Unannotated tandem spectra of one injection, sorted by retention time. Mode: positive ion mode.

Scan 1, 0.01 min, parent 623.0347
[
MZ=289.9427; ab=5
MZ=331.9511; ab=12
MZ=351.9597; ab=8
MZ=393.9700; ab=19
MZ=413.9770; ab=11
MZ=415.9731; ab=13
MZ=455.9862; ab=21
MZ=457.9825; ab=6
MZ=475.9942; ab=21
MZ=477.9891; ab=39
MZ=540.0064; ab=99
MZ=541.0099; ab=10
MZ=558.0171; ab=35
MZ=623.0317; ab=100
]

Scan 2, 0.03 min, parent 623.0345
[
MZ=289.9459; ab=5
MZ=331.9532; ab=9
MZ=351.9605; ab=8
MZ=393.9701; ab=23
MZ=413.9776; ab=12
MZ=415.9720; ab=13
MZ=455.9861; ab=19
MZ=457.9834; ab=7
MZ=475.9928; ab=17
MZ=477.9894; ab=35
MZ=540.0061; ab=96
MZ=541.0090; ab=12
MZ=558.0165; ab=35
MZ=623.0330; ab=100
]

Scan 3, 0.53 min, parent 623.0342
[
MZ=331.9543; ab=12
MZ=351.9593; ab=8
MZ=393.9712; ab=19
MZ=413.9765; ab=13
MZ=415.9716; ab=12
MZ=455.9872; ab=17
MZ=457.9812; ab=5
MZ=475.9940; ab=20
MZ=477.9880; ab=37
MZ=478.9892; ab=4
MZ=540.0059; ab=95
MZ=541.0097; ab=12
MZ=558.0151; ab=30
MZ=623.0311; ab=100
]

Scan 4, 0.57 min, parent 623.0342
[
MZ=289.9440; ab=6
MZ=331.9541; ab=8
MZ=351.9585; ab=6
MZ=393.9712; ab=17
MZ=413.9771; ab=14
MZ=415.9726; ab=13
MZ=455.9880; ab=17
MZ=457.9859; ab=5
MZ=475.9932; ab=20
MZ=477.9899; ab=36
MZ=540.0060; ab=98
MZ=541.0083; ab=13
MZ=558.0169; ab=34
MZ=623.0314; ab=100
]

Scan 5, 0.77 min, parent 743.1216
[
MZ=105.0698; ab=28
MZ=122.0955; ab=15
MZ=622.0310; ab=100
MZ=623.0332; ab=16
]

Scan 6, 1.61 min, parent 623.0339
[
MZ=289.9447; ab=5
MZ=331.9529; ab=9
MZ=351.9583; ab=7
MZ=353.9557; ab=5
MZ=393.9705; ab=20
MZ=413.9793; ab=11
MZ=415.9712; ab=13
MZ=455.9875; ab=19
MZ=475.9929; ab=18
MZ=477.9905; ab=42
MZ=540.0055; ab=96
MZ=541.0105; ab=11
MZ=558.0162; ab=30
MZ=623.0314; ab=100
]

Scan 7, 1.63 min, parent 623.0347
[
MZ=289.9455; ab=6
MZ=331.9542; ab=9
MZ=351.9595; ab=7
MZ=393.9705; ab=17
MZ=413.9770; ab=12
MZ=415.9731; ab=16
MZ=455.9882; ab=20
MZ=457.9838; ab=6
MZ=475.9941; ab=20
MZ=477.9882; ab=35
MZ=540.0054; ab=95
MZ=541.0118; ab=10
MZ=558.0161; ab=35
MZ=623.0317; ab=100
]

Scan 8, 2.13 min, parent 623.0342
[
MZ=289.9439; ab=6
MZ=331.9537; ab=9
MZ=351.9594; ab=8
MZ=393.9707; ab=21
MZ=413.9798; ab=12
MZ=415.9741; ab=12
MZ=455.9856; ab=18
MZ=475.9938; ab=18
MZ=477.9886; ab=36
MZ=540.0063; ab=91
MZ=541.0089; ab=12
MZ=558.0165; ab=30
MZ=559.0159; ab=6
MZ=623.0321; ab=100
]

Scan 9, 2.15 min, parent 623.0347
[
MZ=289.9445; ab=5
MZ=331.9537; ab=10
MZ=351.9604; ab=9
MZ=393.9703; ab=20
MZ=413.9767; ab=15
MZ=415.9727; ab=14
MZ=455.9870; ab=18
MZ=457.9824; ab=7
MZ=475.9934; ab=19
MZ=477.9880; ab=40
MZ=540.0060; ab=100
MZ=541.0089; ab=13
MZ=558.0176; ab=31
MZ=623.0312; ab=99
]

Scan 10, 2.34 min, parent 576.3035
[
MZ=195.1116; ab=6
MZ=217.1209; ab=17
MZ=218.1213; ab=9
MZ=235.1209; ab=6
MZ=245.1286; ab=6
MZ=266.1247; ab=14
MZ=314.1712; ab=100
MZ=315.1745; ab=10
MZ=331.1585; ab=10
MZ=350.2060; ab=10
MZ=363.1787; ab=9
MZ=428.2130; ab=10
MZ=500.2367; ab=5
MZ=576.2969; ab=10
]

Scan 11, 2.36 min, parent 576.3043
[
MZ=155.0949; ab=4
MZ=183.1490; ab=6
MZ=217.1193; ab=21
MZ=218.1192; ab=4
MZ=235.1169; ab=6
MZ=245.1265; ab=6
MZ=266.1256; ab=9
MZ=314.1709; ab=100
MZ=315.1753; ab=23
MZ=331.1594; ab=5
MZ=363.1741; ab=7
MZ=428.2124; ab=7
MZ=573.3126; ab=7
MZ=576.2969; ab=9
]

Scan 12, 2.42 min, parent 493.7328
[
MZ=102.0571; ab=14
MZ=147.0740; ab=8
MZ=155.0826; ab=23
MZ=156.0754; ab=9
MZ=206.1000; ab=5
MZ=213.0912; ab=8
MZ=226.0863; ab=7
MZ=229.1542; ab=22
MZ=230.1139; ab=100
MZ=240.1740; ab=9
MZ=241.0901; ab=19
MZ=244.0899; ab=6
MZ=250.1503; ab=6
MZ=449.1664; ab=6
]

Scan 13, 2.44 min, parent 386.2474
[
MZ=101.0735; ab=20
MZ=110.0710; ab=100
MZ=155.0898; ab=31
MZ=183.1481; ab=87
MZ=195.1486; ab=24
MZ=207.1223; ab=22
MZ=211.1443; ab=54
MZ=217.1165; ab=36
MZ=227.0994; ab=22
MZ=235.1189; ab=32
MZ=249.0957; ab=29
MZ=266.1243; ab=70
MZ=286.1772; ab=56
MZ=363.1771; ab=25
]

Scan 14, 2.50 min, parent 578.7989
[
MZ=129.1023; ab=8
MZ=155.0921; ab=8
MZ=217.1187; ab=100
MZ=218.1192; ab=21
MZ=218.1409; ab=10
MZ=226.1202; ab=9
MZ=229.1545; ab=10
MZ=245.1314; ab=7
MZ=314.1696; ab=44
MZ=315.1749; ab=15
MZ=332.1267; ab=10
MZ=429.2068; ab=11
MZ=576.2870; ab=8
MZ=578.7986; ab=9
]

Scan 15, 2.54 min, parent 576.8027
[
MZ=120.0803; ab=9
MZ=199.1101; ab=7
MZ=217.1195; ab=100
MZ=218.1202; ab=15
MZ=244.1280; ab=7
MZ=245.1273; ab=19
MZ=246.1330; ab=6
MZ=266.1224; ab=7
MZ=314.1691; ab=28
MZ=315.1640; ab=6
MZ=331.1635; ab=11
MZ=428.2135; ab=13
MZ=469.2030; ab=8
MZ=575.2833; ab=19
]

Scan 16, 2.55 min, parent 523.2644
[
MZ=108.0435; ab=8
MZ=157.1314; ab=9
MZ=183.1507; ab=13
MZ=187.1053; ab=10
MZ=217.1201; ab=100
MZ=218.1186; ab=21
MZ=227.1125; ab=8
MZ=243.1074; ab=12
MZ=244.1272; ab=17
MZ=247.1377; ab=11
MZ=308.1969; ab=10
MZ=314.1716; ab=91
MZ=315.1745; ab=18
MZ=463.2272; ab=10
]

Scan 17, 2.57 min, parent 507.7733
[
MZ=110.0728; ab=22
MZ=129.0662; ab=10
MZ=181.0972; ab=9
MZ=208.1065; ab=11
MZ=217.1196; ab=57
MZ=218.1246; ab=11
MZ=227.1071; ab=11
MZ=244.1682; ab=33
MZ=266.1212; ab=9
MZ=314.1704; ab=100
MZ=315.1772; ab=16
MZ=323.2129; ab=9
MZ=363.1772; ab=13
MZ=474.2055; ab=17
]

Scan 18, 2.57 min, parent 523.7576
[
MZ=110.0710; ab=7
MZ=133.0640; ab=6
MZ=147.0764; ab=9
MZ=211.1461; ab=15
MZ=217.1183; ab=100
MZ=218.1249; ab=10
MZ=227.1148; ab=7
MZ=244.0942; ab=8
MZ=244.1209; ab=9
MZ=245.1117; ab=8
MZ=257.1064; ab=6
MZ=298.1759; ab=5
MZ=314.1709; ab=88
MZ=315.1748; ab=12
]

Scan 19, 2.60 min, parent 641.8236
[
MZ=195.1081; ab=4
MZ=213.1165; ab=5
MZ=217.1189; ab=19
MZ=241.1139; ab=4
MZ=244.1253; ab=4
MZ=269.1087; ab=20
MZ=314.1715; ab=100
MZ=315.1744; ab=11
MZ=363.1797; ab=4
MZ=397.1624; ab=8
MZ=524.3090; ab=4
MZ=573.3146; ab=4
MZ=631.2830; ab=4
MZ=641.8298; ab=8
]

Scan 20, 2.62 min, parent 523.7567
[
MZ=129.1020; ab=7
MZ=133.0606; ab=4
MZ=199.1006; ab=6
MZ=201.1232; ab=17
MZ=211.1442; ab=6
MZ=217.1186; ab=100
MZ=229.1183; ab=10
MZ=244.0911; ab=10
MZ=244.1290; ab=7
MZ=244.1733; ab=4
MZ=245.1107; ab=16
MZ=314.1713; ab=27
MZ=315.1714; ab=7
MZ=490.2838; ab=4
]

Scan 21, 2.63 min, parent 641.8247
[
MZ=199.1053; ab=5
MZ=203.1009; ab=8
MZ=217.1169; ab=16
MZ=218.1227; ab=7
MZ=244.1281; ab=8
MZ=269.1113; ab=9
MZ=270.1104; ab=8
MZ=313.1920; ab=5
MZ=314.1695; ab=100
MZ=315.1725; ab=16
MZ=332.1476; ab=7
MZ=397.1592; ab=10
MZ=573.3222; ab=7
MZ=639.2820; ab=7
]

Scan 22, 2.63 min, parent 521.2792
[
MZ=102.0534; ab=6
MZ=129.1012; ab=9
MZ=201.1252; ab=20
MZ=216.0971; ab=6
MZ=217.1185; ab=100
MZ=218.1216; ab=11
MZ=229.1177; ab=25
MZ=230.1211; ab=5
MZ=231.0988; ab=5
MZ=244.0954; ab=9
MZ=244.1271; ab=7
MZ=245.1136; ab=33
MZ=314.1686; ab=15
MZ=443.2194; ab=8
]

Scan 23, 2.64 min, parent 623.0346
[
MZ=331.9524; ab=11
MZ=351.9593; ab=7
MZ=353.9560; ab=6
MZ=393.9702; ab=19
MZ=413.9764; ab=15
MZ=415.9707; ab=13
MZ=455.9868; ab=24
MZ=457.9816; ab=7
MZ=475.9921; ab=25
MZ=477.9904; ab=50
MZ=540.0051; ab=100
MZ=541.0093; ab=13
MZ=558.0161; ab=33
MZ=623.0308; ab=98
]

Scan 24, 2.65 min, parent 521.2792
[
MZ=86.0973; ab=5
MZ=102.0556; ab=5
MZ=129.1018; ab=9
MZ=198.0865; ab=6
MZ=199.1079; ab=11
MZ=201.1248; ab=13
MZ=217.1187; ab=100
MZ=218.1225; ab=11
MZ=229.1168; ab=7
MZ=244.0904; ab=8
MZ=244.1316; ab=7
MZ=245.1145; ab=24
MZ=246.1138; ab=6
MZ=443.2126; ab=6
]

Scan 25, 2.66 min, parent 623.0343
[
MZ=289.9425; ab=5
MZ=331.9528; ab=10
MZ=351.9617; ab=6
MZ=393.9714; ab=16
MZ=413.9776; ab=12
MZ=415.9737; ab=10
MZ=455.9883; ab=14
MZ=457.9809; ab=5
MZ=475.9964; ab=15
MZ=477.9890; ab=31
MZ=540.0092; ab=81
MZ=541.0121; ab=12
MZ=558.0175; ab=29
MZ=623.0337; ab=100
]

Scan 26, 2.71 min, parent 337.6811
[
MZ=130.0502; ab=19
MZ=136.0749; ab=22
MZ=143.1180; ab=42
MZ=144.1194; ab=6
MZ=147.0764; ab=63
MZ=171.1127; ab=5
MZ=197.1264; ab=4
MZ=227.1035; ab=26
MZ=233.1288; ab=35
MZ=234.1308; ab=5
MZ=244.1299; ab=100
MZ=245.1314; ab=13
MZ=261.1239; ab=10
MZ=268.1664; ab=4
]

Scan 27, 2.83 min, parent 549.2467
[
MZ=147.0749; ab=4
MZ=183.1493; ab=13
MZ=211.1448; ab=16
MZ=215.1384; ab=5
MZ=229.1543; ab=50
MZ=230.1582; ab=7
MZ=241.0809; ab=9
MZ=244.0958; ab=5
MZ=244.1286; ab=100
MZ=258.1068; ab=4
MZ=310.2125; ab=5
MZ=343.1971; ab=5
MZ=369.1410; ab=7
MZ=463.2571; ab=5
]

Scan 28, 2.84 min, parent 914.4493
[
MZ=207.1092; ab=6
MZ=217.1214; ab=8
MZ=330.1972; ab=7
MZ=341.1889; ab=6
MZ=344.1791; ab=9
MZ=438.1936; ab=9
MZ=456.2100; ab=6
MZ=585.2447; ab=18
MZ=586.2620; ab=10
MZ=670.3495; ab=13
MZ=698.3337; ab=81
MZ=699.3380; ab=35
MZ=795.3803; ab=6
MZ=914.4529; ab=100
]

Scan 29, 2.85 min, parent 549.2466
[
MZ=183.1464; ab=16
MZ=211.1434; ab=23
MZ=213.0863; ab=9
MZ=215.1405; ab=25
MZ=217.1232; ab=9
MZ=229.1546; ab=65
MZ=230.1559; ab=18
MZ=241.0808; ab=19
MZ=244.0936; ab=10
MZ=244.1304; ab=100
MZ=261.1206; ab=9
MZ=369.1349; ab=12
MZ=463.2526; ab=19
MZ=493.2692; ab=11
]

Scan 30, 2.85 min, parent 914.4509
[
MZ=111.0417; ab=8
MZ=229.1526; ab=7
MZ=243.1394; ab=8
MZ=244.1303; ab=12
MZ=428.2123; ab=7
MZ=489.2368; ab=8
MZ=575.3193; ab=9
MZ=585.2480; ab=28
MZ=585.3207; ab=7
MZ=670.3330; ab=8
MZ=680.3171; ab=9
MZ=698.3311; ab=29
MZ=699.3372; ab=18
MZ=914.4425; ab=100
]

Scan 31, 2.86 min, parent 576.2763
[
MZ=86.0981; ab=17
MZ=175.0902; ab=16
MZ=183.1494; ab=100
MZ=211.1460; ab=18
MZ=217.1322; ab=56
MZ=219.0801; ab=19
MZ=226.1167; ab=27
MZ=233.1458; ab=16
MZ=245.1265; ab=34
MZ=247.0752; ab=19
MZ=314.1721; ab=17
MZ=330.2052; ab=20
MZ=331.1615; ab=34
MZ=428.2115; ab=42
]

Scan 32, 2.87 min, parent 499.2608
[
MZ=110.0742; ab=7
MZ=199.1086; ab=10
MZ=217.1187; ab=100
MZ=218.1214; ab=7
MZ=266.1231; ab=10
MZ=296.1609; ab=12
MZ=314.1721; ab=92
MZ=315.1740; ab=14
MZ=346.1505; ab=14
MZ=347.1518; ab=6
MZ=363.1763; ab=20
MZ=446.2170; ab=17
MZ=474.2083; ab=66
MZ=475.2133; ab=17
]

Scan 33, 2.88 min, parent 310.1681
[
MZ=84.0810; ab=9
MZ=104.0530; ab=16
MZ=120.0805; ab=15
MZ=121.0886; ab=7
MZ=129.1028; ab=27
MZ=130.0870; ab=24
MZ=147.1115; ab=45
MZ=217.1349; ab=46
MZ=218.1379; ab=12
MZ=226.1551; ab=23
MZ=244.1656; ab=100
MZ=245.1318; ab=16
MZ=245.1670; ab=21
MZ=300.1709; ab=15
]

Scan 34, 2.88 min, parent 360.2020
[
MZ=91.0571; ab=7
MZ=98.0575; ab=7
MZ=104.0527; ab=16
MZ=114.0384; ab=7
MZ=114.0966; ab=7
MZ=120.0778; ab=16
MZ=121.0812; ab=6
MZ=140.1112; ab=7
MZ=163.0938; ab=9
MZ=183.1483; ab=10
MZ=185.0870; ab=7
MZ=203.1238; ab=8
MZ=213.1256; ab=9
MZ=229.1542; ab=100
]

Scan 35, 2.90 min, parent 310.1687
[
MZ=84.0810; ab=11
MZ=104.0518; ab=15
MZ=120.0805; ab=20
MZ=129.1033; ab=19
MZ=130.0860; ab=19
MZ=147.1132; ab=42
MZ=209.1297; ab=6
MZ=217.1341; ab=39
MZ=218.1358; ab=7
MZ=226.1548; ab=14
MZ=244.1654; ab=100
MZ=245.1282; ab=10
MZ=245.1671; ab=13
MZ=300.1693; ab=10
]

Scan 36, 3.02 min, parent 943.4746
[
MZ=214.1192; ab=13
MZ=229.1642; ab=11
MZ=230.1165; ab=25
MZ=284.1251; ab=15
MZ=331.1612; ab=11
MZ=496.2781; ab=20
MZ=610.3174; ab=21
MZ=625.3116; ab=16
MZ=709.3934; ab=10
MZ=730.3596; ab=100
MZ=731.3630; ab=32
MZ=732.3696; ab=10
MZ=838.4310; ab=11
MZ=943.4738; ab=52
]

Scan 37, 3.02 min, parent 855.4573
[
MZ=214.1206; ab=13
MZ=217.1192; ab=13
MZ=230.1121; ab=35
MZ=284.1260; ab=24
MZ=369.2043; ab=12
MZ=397.2068; ab=30
MZ=496.2773; ab=35
MZ=610.3210; ab=14
MZ=625.3247; ab=16
MZ=642.3505; ab=100
MZ=643.3463; ab=27
MZ=644.0145; ab=60
MZ=838.4521; ab=14
MZ=855.4628; ab=23
]

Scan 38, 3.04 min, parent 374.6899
[
MZ=102.0547; ab=6
MZ=120.0811; ab=7
MZ=122.0599; ab=6
MZ=129.1021; ab=13
MZ=140.0712; ab=6
MZ=147.1132; ab=24
MZ=167.0819; ab=80
MZ=185.0922; ab=44
MZ=217.1331; ab=29
MZ=226.1557; ab=17
MZ=233.0969; ab=19
MZ=244.1656; ab=100
MZ=245.1299; ab=13
MZ=245.1684; ab=9
]

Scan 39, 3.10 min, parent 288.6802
[
MZ=95.0587; ab=4
MZ=110.0710; ab=100
MZ=116.0691; ab=14
MZ=138.0643; ab=10
MZ=155.0914; ab=7
MZ=178.1338; ab=50
MZ=181.1068; ab=7
MZ=184.1348; ab=5
MZ=198.0543; ab=5
MZ=223.1567; ab=62
MZ=224.1543; ab=8
MZ=233.1418; ab=8
MZ=242.1264; ab=6
MZ=251.1508; ab=20
]

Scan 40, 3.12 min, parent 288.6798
[
MZ=110.0709; ab=100
MZ=111.0711; ab=7
MZ=116.0677; ab=14
MZ=138.0641; ab=12
MZ=166.0574; ab=7
MZ=178.1330; ab=59
MZ=183.1470; ab=7
MZ=198.1074; ab=6
MZ=206.1296; ab=11
MZ=211.1487; ab=9
MZ=223.1552; ab=67
MZ=224.1565; ab=13
MZ=251.1463; ab=42
MZ=252.1421; ab=7
]

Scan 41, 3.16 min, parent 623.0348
[
MZ=244.1296; ab=9
MZ=341.1824; ab=11
MZ=342.1857; ab=9
MZ=353.9552; ab=7
MZ=393.9682; ab=16
MZ=413.9761; ab=8
MZ=415.9734; ab=11
MZ=455.9890; ab=12
MZ=475.9907; ab=14
MZ=477.9883; ab=31
MZ=540.0069; ab=77
MZ=541.0078; ab=7
MZ=558.0140; ab=23
MZ=623.0326; ab=100
]

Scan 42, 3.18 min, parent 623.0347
[
MZ=244.1297; ab=13
MZ=331.9529; ab=8
MZ=341.1828; ab=16
MZ=342.1856; ab=12
MZ=393.9740; ab=15
MZ=413.9794; ab=7
MZ=415.9723; ab=11
MZ=455.9867; ab=17
MZ=475.9923; ab=17
MZ=477.9902; ab=29
MZ=540.0059; ab=80
MZ=541.0103; ab=12
MZ=558.0156; ab=25
MZ=623.0330; ab=100
]

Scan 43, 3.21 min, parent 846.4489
[
MZ=136.0750; ab=11
MZ=230.1142; ab=100
MZ=245.1175; ab=12
MZ=316.1882; ab=17
MZ=329.1789; ab=19
MZ=356.2245; ab=11
MZ=434.2313; ab=12
MZ=464.2386; ab=36
MZ=482.2463; ab=16
MZ=533.2912; ab=24
MZ=534.2975; ab=16
MZ=563.3075; ab=35
MZ=564.3107; ab=19
MZ=763.4083; ab=11
]

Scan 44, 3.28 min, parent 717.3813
[
MZ=136.0741; ab=18
MZ=169.1311; ab=31
MZ=197.1297; ab=30
MZ=217.1203; ab=19
MZ=227.1013; ab=58
MZ=230.1064; ab=19
MZ=244.1247; ab=19
MZ=245.1111; ab=47
MZ=277.1535; ab=25
MZ=308.1599; ab=15
MZ=326.1684; ab=100
MZ=327.1754; ab=18
MZ=441.2329; ab=66
MZ=602.3156; ab=17
]

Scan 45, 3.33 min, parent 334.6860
[
MZ=86.0967; ab=12
MZ=125.0710; ab=7
MZ=141.1020; ab=18
MZ=156.1018; ab=29
MZ=167.0811; ab=38
MZ=183.1500; ab=10
MZ=184.1085; ab=25
MZ=195.0759; ab=21
MZ=201.1234; ab=100
MZ=202.1253; ab=13
MZ=212.1031; ab=45
MZ=229.1539; ab=37
MZ=230.1573; ab=7
MZ=309.1428; ab=15
]

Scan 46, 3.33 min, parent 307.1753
[
MZ=100.0206; ab=48
MZ=105.0008; ab=16
MZ=110.0720; ab=10
MZ=113.1066; ab=4
MZ=127.1254; ab=5
MZ=128.0686; ab=5
MZ=133.0868; ab=6
MZ=142.0668; ab=5
MZ=146.0277; ab=100
MZ=147.0326; ab=13
MZ=148.0244; ab=17
MZ=149.0276; ab=5
MZ=155.1177; ab=6
MZ=187.0863; ab=5
]

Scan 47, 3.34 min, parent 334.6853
[
MZ=86.0955; ab=16
MZ=125.0704; ab=10
MZ=141.1025; ab=16
MZ=156.1011; ab=33
MZ=167.0805; ab=26
MZ=183.1477; ab=9
MZ=184.1077; ab=37
MZ=195.0759; ab=24
MZ=201.1234; ab=100
MZ=202.1272; ab=18
MZ=212.1021; ab=49
MZ=229.1539; ab=53
MZ=239.1381; ab=12
MZ=309.1464; ab=15
]

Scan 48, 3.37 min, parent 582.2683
[
MZ=186.1229; ab=21
MZ=197.1300; ab=15
MZ=213.0831; ab=17
MZ=215.1382; ab=23
MZ=217.0840; ab=18
MZ=217.1304; ab=12
MZ=229.1582; ab=15
MZ=230.1138; ab=100
MZ=231.1118; ab=11
MZ=243.1327; ab=10
MZ=244.1277; ab=17
MZ=288.1169; ab=10
MZ=314.1718; ab=11
MZ=534.2261; ab=14
]

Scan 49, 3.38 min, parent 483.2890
[
MZ=101.0725; ab=5
MZ=183.1486; ab=13
MZ=211.1432; ab=16
MZ=215.1387; ab=100
MZ=216.1427; ab=13
MZ=230.1148; ab=5
MZ=308.1938; ab=8
MZ=309.2001; ab=3
MZ=312.1915; ab=4
MZ=313.1529; ab=5
MZ=316.1841; ab=6
MZ=331.1549; ab=3
MZ=391.2329; ab=4
MZ=409.2430; ab=8
]

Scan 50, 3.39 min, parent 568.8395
[
MZ=133.0596; ab=2
MZ=213.0868; ab=6
MZ=226.1186; ab=4
MZ=230.1134; ab=100
MZ=231.1169; ab=12
MZ=329.1818; ab=3
MZ=339.2011; ab=3
MZ=468.2450; ab=8
]

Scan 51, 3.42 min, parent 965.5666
[
MZ=211.1424; ab=7
MZ=215.1380; ab=8
MZ=397.2078; ab=5
MZ=428.2212; ab=11
MZ=527.2850; ab=6
MZ=545.2867; ab=7
MZ=643.3508; ab=7
MZ=650.3843; ab=7
MZ=651.4028; ab=6
MZ=751.4296; ab=26
MZ=752.4335; ab=17
MZ=755.4271; ab=5
MZ=853.4848; ab=7
MZ=965.5671; ab=100
]

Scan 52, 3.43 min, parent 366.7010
[
MZ=84.0805; ab=7
MZ=120.0811; ab=10
MZ=122.0601; ab=5
MZ=129.1012; ab=15
MZ=130.0865; ab=15
MZ=147.1125; ab=32
MZ=167.0814; ab=100
MZ=168.0833; ab=12
MZ=217.1329; ab=37
MZ=218.1349; ab=5
MZ=226.1556; ab=15
MZ=244.1655; ab=88
MZ=245.1278; ab=11
MZ=245.1662; ab=13
]

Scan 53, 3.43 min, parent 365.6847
[
MZ=84.0808; ab=9
MZ=104.0528; ab=5
MZ=120.0800; ab=9
MZ=129.1015; ab=10
MZ=130.0864; ab=14
MZ=147.1128; ab=33
MZ=167.0822; ab=91
MZ=168.0864; ab=6
MZ=217.1332; ab=39
MZ=218.1389; ab=7
MZ=226.1540; ab=15
MZ=244.1661; ab=100
MZ=245.1280; ab=15
MZ=245.1667; ab=10
]

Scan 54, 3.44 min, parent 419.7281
[
MZ=155.0806; ab=36
MZ=156.0826; ab=7
MZ=183.1498; ab=41
MZ=213.0870; ab=27
MZ=217.1331; ab=34
MZ=230.1138; ab=100
MZ=231.1156; ab=14
MZ=240.1714; ab=10
MZ=245.1279; ab=18
MZ=252.1339; ab=22
MZ=337.2204; ab=34
MZ=338.2248; ab=9
MZ=365.2192; ab=12
MZ=399.2028; ab=15
]

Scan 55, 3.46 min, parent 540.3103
[
MZ=141.1040; ab=3
MZ=155.1178; ab=5
MZ=183.1125; ab=7
MZ=200.1392; ab=69
MZ=201.1415; ab=8
MZ=215.1388; ab=100
MZ=216.1422; ab=13
MZ=228.1342; ab=16
MZ=308.1971; ab=11
MZ=316.1856; ab=9
MZ=391.2366; ab=2
MZ=409.2457; ab=7
MZ=417.7409; ab=3
MZ=537.3008; ab=7
]

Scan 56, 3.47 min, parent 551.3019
[
MZ=155.1178; ab=5
MZ=183.1112; ab=9
MZ=200.1390; ab=64
MZ=201.1216; ab=8
MZ=201.1429; ab=13
MZ=215.1386; ab=30
MZ=216.1445; ab=6
MZ=228.1360; ab=12
MZ=229.1184; ab=5
MZ=229.1557; ab=25
MZ=326.2079; ab=100
MZ=327.2101; ab=10
MZ=437.7357; ab=10
MZ=438.2457; ab=5
]

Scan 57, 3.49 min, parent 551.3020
[
MZ=141.0992; ab=4
MZ=155.1172; ab=12
MZ=186.1221; ab=8
MZ=195.1129; ab=6
MZ=200.1391; ab=68
MZ=201.1396; ab=11
MZ=215.1378; ab=32
MZ=228.1324; ab=15
MZ=229.1537; ab=21
MZ=244.1319; ab=5
MZ=325.1837; ab=5
MZ=326.2067; ab=100
MZ=327.2060; ab=16
MZ=437.7411; ab=5
]

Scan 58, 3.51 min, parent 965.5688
[
MZ=183.1492; ab=10
MZ=230.1098; ab=22
MZ=234.1135; ab=8
MZ=297.1707; ab=7
MZ=428.2141; ab=29
MZ=522.3491; ab=7
MZ=528.2877; ab=8
MZ=650.4033; ab=7
MZ=659.3220; ab=9
MZ=751.4283; ab=12
MZ=753.4376; ab=9
MZ=874.4573; ab=7
MZ=947.5673; ab=7
MZ=965.5609; ab=100
]

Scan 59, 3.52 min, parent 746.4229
[
MZ=120.0823; ab=41
MZ=136.0787; ab=25
MZ=215.1393; ab=37
MZ=226.1153; ab=28
MZ=229.1530; ab=45
MZ=230.1072; ab=32
MZ=244.1297; ab=75
MZ=284.1380; ab=41
MZ=312.1828; ab=25
MZ=341.1845; ab=52
MZ=358.1635; ab=37
MZ=428.2079; ab=51
MZ=496.2915; ab=31
MZ=746.4238; ab=100
]

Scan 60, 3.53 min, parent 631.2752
[
MZ=147.0758; ab=8
MZ=155.0794; ab=6
MZ=183.0934; ab=11
MZ=183.1518; ab=5
MZ=184.0755; ab=23
MZ=185.0845; ab=7
MZ=211.1450; ab=6
MZ=213.0877; ab=6
MZ=215.1362; ab=8
MZ=229.0978; ab=100
MZ=230.1025; ab=14
MZ=241.0814; ab=11
MZ=258.1093; ab=15
MZ=276.1172; ab=5
]

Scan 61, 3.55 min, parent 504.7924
[
MZ=133.0598; ab=5
MZ=136.0777; ab=4
MZ=169.1344; ab=4
MZ=197.1276; ab=5
MZ=213.0874; ab=17
MZ=215.1394; ab=10
MZ=226.1181; ab=13
MZ=230.1133; ab=100
MZ=231.1167; ab=12
MZ=325.1877; ab=6
MZ=339.2044; ab=9
MZ=438.2713; ab=5
MZ=468.2481; ab=13
MZ=469.2456; ab=5
]

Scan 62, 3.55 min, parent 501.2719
[
MZ=136.0753; ab=32
MZ=155.0815; ab=33
MZ=169.1326; ab=21
MZ=181.0977; ab=12
MZ=197.1299; ab=23
MZ=213.0870; ab=14
MZ=215.1386; ab=100
MZ=216.1417; ab=14
MZ=230.1138; ab=67
MZ=272.1602; ab=23
MZ=292.1294; ab=31
MZ=310.2138; ab=14
MZ=421.1702; ab=20
MZ=468.2470; ab=11
]

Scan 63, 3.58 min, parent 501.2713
[
MZ=104.0516; ab=17
MZ=116.0710; ab=22
MZ=155.0821; ab=49
MZ=169.1330; ab=36
MZ=181.0947; ab=25
MZ=213.0910; ab=22
MZ=215.1383; ab=100
MZ=216.1344; ab=16
MZ=226.1172; ab=16
MZ=229.1561; ab=21
MZ=230.1138; ab=64
MZ=272.1581; ab=26
MZ=292.1295; ab=37
MZ=310.2122; ab=15
]

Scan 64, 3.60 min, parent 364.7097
[
MZ=120.0759; ab=29
MZ=127.0892; ab=45
MZ=144.0992; ab=48
MZ=193.1058; ab=48
MZ=197.0893; ab=36
MZ=197.1050; ab=33
MZ=217.1354; ab=47
MZ=227.0950; ab=31
MZ=228.1431; ab=31
MZ=229.1558; ab=100
MZ=244.1281; ab=88
MZ=256.1389; ab=90
MZ=257.1408; ab=31
MZ=352.2150; ab=31
]

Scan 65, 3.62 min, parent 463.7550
[
MZ=101.0711; ab=11
MZ=120.0817; ab=10
MZ=148.0612; ab=12
MZ=169.1311; ab=17
MZ=181.0981; ab=13
MZ=197.1273; ab=21
MZ=217.1328; ab=32
MZ=227.1035; ab=11
MZ=245.1155; ab=100
MZ=246.1191; ab=13
MZ=294.1792; ab=12
MZ=342.1791; ab=24
MZ=441.2509; ab=12
MZ=455.2609; ab=20
]

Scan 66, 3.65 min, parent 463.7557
[
MZ=148.0602; ab=5
MZ=167.1181; ab=5
MZ=169.1328; ab=12
MZ=197.1295; ab=16
MZ=209.0913; ab=5
MZ=217.1324; ab=12
MZ=227.1022; ab=6
MZ=245.1135; ab=100
MZ=246.1259; ab=6
MZ=342.1822; ab=11
MZ=358.2050; ab=7
MZ=441.2534; ab=6
MZ=442.2456; ab=5
MZ=455.2643; ab=7
]

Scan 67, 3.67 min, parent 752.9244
[
MZ=215.1387; ab=100
MZ=216.1423; ab=12
MZ=230.1136; ab=10
MZ=316.1874; ab=22
MZ=340.1615; ab=10
MZ=453.2466; ab=14
MZ=489.2313; ab=10
MZ=545.2947; ab=9
MZ=635.3493; ab=22
MZ=636.3425; ab=15
MZ=638.3478; ab=13
MZ=653.3618; ab=77
MZ=654.3655; ab=32
MZ=751.3683; ab=32
]

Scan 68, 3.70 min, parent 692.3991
[
MZ=155.0816; ab=28
MZ=215.1396; ab=100
MZ=216.1416; ab=11
MZ=229.1543; ab=44
MZ=244.1308; ab=29
MZ=251.1524; ab=16
MZ=272.1610; ab=58
MZ=280.1653; ab=31
MZ=308.1592; ab=19
MZ=385.2451; ab=14
MZ=393.2493; ab=23
MZ=421.2466; ab=19
MZ=478.2671; ab=30
MZ=689.4358; ab=11
]

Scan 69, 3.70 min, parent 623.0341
[
MZ=217.1331; ab=33
MZ=235.1447; ab=10
MZ=245.1279; ab=39
MZ=263.1387; ab=16
MZ=331.9545; ab=8
MZ=360.1920; ab=14
MZ=393.9678; ab=12
MZ=413.9744; ab=8
MZ=455.9875; ab=11
MZ=475.9936; ab=14
MZ=477.9887; ab=23
MZ=540.0056; ab=70
MZ=558.0171; ab=26
MZ=623.0323; ab=100
]

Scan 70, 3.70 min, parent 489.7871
[
MZ=86.0943; ab=9
MZ=120.0802; ab=8
MZ=173.1277; ab=33
MZ=195.1119; ab=13
MZ=198.1199; ab=8
MZ=201.1197; ab=18
MZ=226.1180; ab=39
MZ=229.1541; ab=100
MZ=230.1604; ab=11
MZ=326.2050; ab=71
MZ=327.2139; ab=9
MZ=340.1613; ab=58
MZ=425.2501; ab=9
MZ=453.2437; ab=33
]

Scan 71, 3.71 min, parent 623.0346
[
MZ=217.1333; ab=53
MZ=235.1436; ab=12
MZ=245.1287; ab=43
MZ=263.1378; ab=22
MZ=331.9525; ab=13
MZ=360.1918; ab=15
MZ=393.9702; ab=20
MZ=415.9742; ab=14
MZ=455.9863; ab=14
MZ=475.9952; ab=18
MZ=477.9895; ab=35
MZ=540.0056; ab=83
MZ=558.0164; ab=29
MZ=623.0329; ab=100
]

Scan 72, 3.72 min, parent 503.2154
[
MZ=116.0706; ab=4
MZ=120.0794; ab=4
MZ=130.0638; ab=9
MZ=173.1282; ab=4
MZ=183.0915; ab=21
MZ=183.1512; ab=6
MZ=184.0752; ab=58
MZ=185.0790; ab=11
MZ=188.0708; ab=5
MZ=229.0964; ab=100
MZ=230.1030; ab=13
MZ=231.1116; ab=4
MZ=257.0933; ab=5
MZ=337.2172; ab=6
]

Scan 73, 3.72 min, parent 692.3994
[
MZ=147.0759; ab=19
MZ=169.1351; ab=17
MZ=183.1490; ab=17
MZ=185.1611; ab=17
MZ=197.1294; ab=17
MZ=213.1196; ab=17
MZ=215.1380; ab=57
MZ=223.1556; ab=30
MZ=229.1545; ab=100
MZ=244.1302; ab=72
MZ=251.1491; ab=39
MZ=255.1709; ab=17
MZ=272.1613; ab=36
MZ=280.1671; ab=16
]

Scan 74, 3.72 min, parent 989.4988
[
MZ=212.1031; ab=15
MZ=229.1569; ab=38
MZ=341.1825; ab=10
MZ=428.2177; ab=9
MZ=437.1628; ab=8
MZ=440.2504; ab=100
MZ=441.2553; ab=36
MZ=522.2632; ab=12
MZ=530.2942; ab=14
MZ=618.2856; ab=9
MZ=747.3146; ab=8
MZ=761.3498; ab=9
MZ=859.3983; ab=9
MZ=989.5001; ab=32
]

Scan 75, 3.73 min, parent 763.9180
[
MZ=173.1261; ab=14
MZ=215.1394; ab=100
MZ=216.1436; ab=17
MZ=226.1149; ab=12
MZ=229.1522; ab=19
MZ=326.2015; ab=11
MZ=346.1931; ab=12
MZ=530.2921; ab=30
MZ=589.3096; ab=11
MZ=590.3104; ab=9
MZ=653.3611; ab=38
MZ=654.3625; ab=10
MZ=664.3498; ab=10
MZ=760.4263; ab=14
]

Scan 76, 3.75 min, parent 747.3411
[
MZ=127.0896; ab=10
MZ=147.1123; ab=11
MZ=183.1508; ab=10
MZ=213.1243; ab=39
MZ=215.1375; ab=16
MZ=226.1531; ab=15
MZ=229.1537; ab=15
MZ=244.1228; ab=12
MZ=244.1654; ab=100
MZ=245.1127; ab=14
MZ=323.1687; ab=9
MZ=329.1120; ab=11
MZ=357.1128; ab=12
MZ=747.3346; ab=63
]

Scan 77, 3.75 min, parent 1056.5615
[
MZ=397.2132; ab=14
MZ=398.2051; ab=9
MZ=496.2752; ab=12
MZ=610.3143; ab=9
MZ=611.3230; ab=6
MZ=625.3203; ab=11
MZ=709.3964; ab=11
MZ=710.4001; ab=5
MZ=838.4354; ab=7
MZ=839.4318; ab=6
MZ=843.4439; ab=50
MZ=844.4476; ab=28
MZ=925.4874; ab=8
MZ=1056.5581; ab=100
]

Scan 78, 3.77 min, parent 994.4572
[
MZ=261.1208; ab=42
MZ=376.1871; ab=100
MZ=377.1928; ab=24
MZ=489.2719; ab=16
MZ=490.2664; ab=10
MZ=505.2059; ab=11
MZ=506.1886; ab=10
MZ=591.2834; ab=9
MZ=601.2700; ab=14
MZ=618.2891; ab=19
MZ=619.2722; ab=50
MZ=620.2795; ab=20
MZ=879.3956; ab=19
MZ=994.4625; ab=32
]

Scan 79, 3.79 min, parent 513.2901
[
MZ=171.1494; ab=24
MZ=195.1123; ab=5
MZ=199.1451; ab=10
MZ=217.1329; ab=5
MZ=227.1033; ab=7
MZ=245.1131; ab=100
MZ=246.1164; ab=14
MZ=342.1821; ab=12
MZ=358.2102; ab=6
MZ=427.2740; ab=6
MZ=455.2635; ab=18
MZ=456.2610; ab=6
MZ=472.2905; ab=7
MZ=486.2766; ab=5
]

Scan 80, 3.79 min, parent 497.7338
[
MZ=116.0704; ab=100
MZ=136.0760; ab=40
MZ=215.1403; ab=12
MZ=229.1529; ab=7
MZ=230.1124; ab=7
MZ=233.1259; ab=25
MZ=233.1654; ab=12
MZ=261.1251; ab=15
MZ=328.1352; ab=7
MZ=341.1022; ab=7
MZ=359.1135; ab=22
MZ=360.1270; ab=7
MZ=460.1858; ab=15
MZ=478.1956; ab=7
]

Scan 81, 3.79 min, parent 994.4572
[
MZ=261.1227; ab=44
MZ=262.1267; ab=8
MZ=376.1856; ab=100
MZ=377.1885; ab=28
MZ=489.2731; ab=14
MZ=506.1828; ab=12
MZ=507.2028; ab=11
MZ=591.2891; ab=10
MZ=601.2567; ab=9
MZ=618.2828; ab=15
MZ=619.2692; ab=55
MZ=620.2745; ab=16
MZ=879.3841; ab=15
MZ=994.4547; ab=49
]

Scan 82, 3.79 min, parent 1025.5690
[
MZ=245.1141; ab=4
MZ=342.1827; ab=5
MZ=373.1731; ab=15
MZ=455.2672; ab=9
MZ=583.3232; ab=17
MZ=584.3285; ab=6
MZ=653.4009; ab=11
MZ=781.4612; ab=42
MZ=782.4640; ab=18
MZ=783.4766; ab=6
MZ=827.4329; ab=85
MZ=828.4326; ab=43
MZ=829.4406; ab=11
MZ=1025.5685; ab=100
]

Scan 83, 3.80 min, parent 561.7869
[
MZ=136.0746; ab=42
MZ=171.1474; ab=12
MZ=213.0860; ab=14
MZ=215.1387; ab=14
MZ=217.1319; ab=39
MZ=229.1515; ab=15
MZ=230.1129; ab=100
MZ=231.1164; ab=14
MZ=235.1407; ab=83
MZ=245.1248; ab=23
MZ=263.1339; ab=26
MZ=337.2186; ab=16
MZ=346.1582; ab=12
MZ=365.2127; ab=14
]

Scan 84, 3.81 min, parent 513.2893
[
MZ=120.0809; ab=4
MZ=171.1492; ab=24
MZ=199.1441; ab=10
MZ=217.1330; ab=5
MZ=227.1026; ab=5
MZ=245.1133; ab=100
MZ=246.1165; ab=11
MZ=342.1805; ab=16
MZ=358.2115; ab=5
MZ=427.2697; ab=8
MZ=455.2646; ab=24
MZ=456.2685; ab=6
MZ=472.2911; ab=11
MZ=486.2708; ab=6
]

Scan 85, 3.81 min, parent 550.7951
[
MZ=136.0761; ab=7
MZ=183.1493; ab=7
MZ=213.0863; ab=8
MZ=217.1325; ab=9
MZ=230.1134; ab=100
MZ=231.1167; ab=11
MZ=235.1431; ab=15
MZ=245.1270; ab=7
MZ=252.1353; ab=4
MZ=263.1386; ab=8
MZ=337.2232; ab=23
MZ=365.2178; ab=21
MZ=366.2212; ab=4
MZ=399.1993; ab=5
]

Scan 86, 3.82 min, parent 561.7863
[
MZ=136.0744; ab=62
MZ=171.1504; ab=10
MZ=217.1341; ab=40
MZ=227.1039; ab=14
MZ=230.1136; ab=100
MZ=231.1156; ab=10
MZ=235.1429; ab=62
MZ=236.1477; ab=13
MZ=245.1260; ab=26
MZ=263.1380; ab=42
MZ=337.2251; ab=17
MZ=360.1924; ab=9
MZ=365.2166; ab=19
MZ=430.7246; ab=9
]

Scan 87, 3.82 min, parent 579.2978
[
MZ=132.1004; ab=18
MZ=136.0753; ab=12
MZ=186.1259; ab=11
MZ=199.1523; ab=9
MZ=212.1031; ab=12
MZ=213.0901; ab=10
MZ=229.1550; ab=100
MZ=230.1143; ab=16
MZ=230.1575; ab=17
MZ=231.1157; ab=12
MZ=235.1443; ab=15
MZ=245.1120; ab=14
MZ=288.1209; ab=17
MZ=309.1422; ab=11
]

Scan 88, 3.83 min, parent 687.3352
[
MZ=167.0811; ab=3
MZ=183.1492; ab=3
MZ=212.1029; ab=15
MZ=217.0822; ab=12
MZ=229.1546; ab=100
MZ=230.1568; ab=12
MZ=288.1191; ab=12
MZ=343.1972; ab=5
MZ=423.2220; ab=3
MZ=440.2502; ab=36
MZ=441.2523; ab=10
MZ=534.2170; ab=6
MZ=619.2718; ab=4
MZ=647.3037; ab=4
]

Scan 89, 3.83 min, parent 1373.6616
[
MZ=229.1573; ab=6
MZ=440.2501; ab=10
MZ=488.2136; ab=4
MZ=520.0533; ab=7
MZ=531.2989; ab=5
MZ=588.2523; ab=4
MZ=647.3253; ab=5
MZ=917.4005; ab=7
MZ=934.4221; ab=19
MZ=935.4341; ab=8
MZ=936.4301; ab=6
MZ=1026.5504; ab=6
MZ=1371.6646; ab=5
MZ=1373.6624; ab=100
]

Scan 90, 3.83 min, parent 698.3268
[
MZ=212.1078; ab=6
MZ=217.0826; ab=23
MZ=218.0867; ab=6
MZ=229.1546; ab=100
MZ=230.1575; ab=20
MZ=288.1169; ab=19
MZ=289.1192; ab=5
MZ=309.1459; ab=5
MZ=365.1810; ab=5
MZ=440.2509; ab=24
MZ=441.2650; ab=5
MZ=462.2326; ab=6
MZ=555.2719; ab=5
MZ=698.3270; ab=9
]

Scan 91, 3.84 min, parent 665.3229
[
MZ=116.0721; ab=16
MZ=185.0981; ab=10
MZ=203.1029; ab=29
MZ=229.1554; ab=100
MZ=244.1304; ab=12
MZ=326.2042; ab=20
MZ=327.2119; ab=15
MZ=389.1801; ab=11
MZ=439.2922; ab=17
MZ=440.2452; ab=17
MZ=440.2755; ab=14
MZ=442.2605; ab=12
MZ=622.0374; ab=15
MZ=663.3139; ab=36
]

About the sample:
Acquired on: maXis
Sample: setting: bioreactor; time: 12 h; treatment: Cholic acid
Data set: Bile Acid Bioreactor Samples
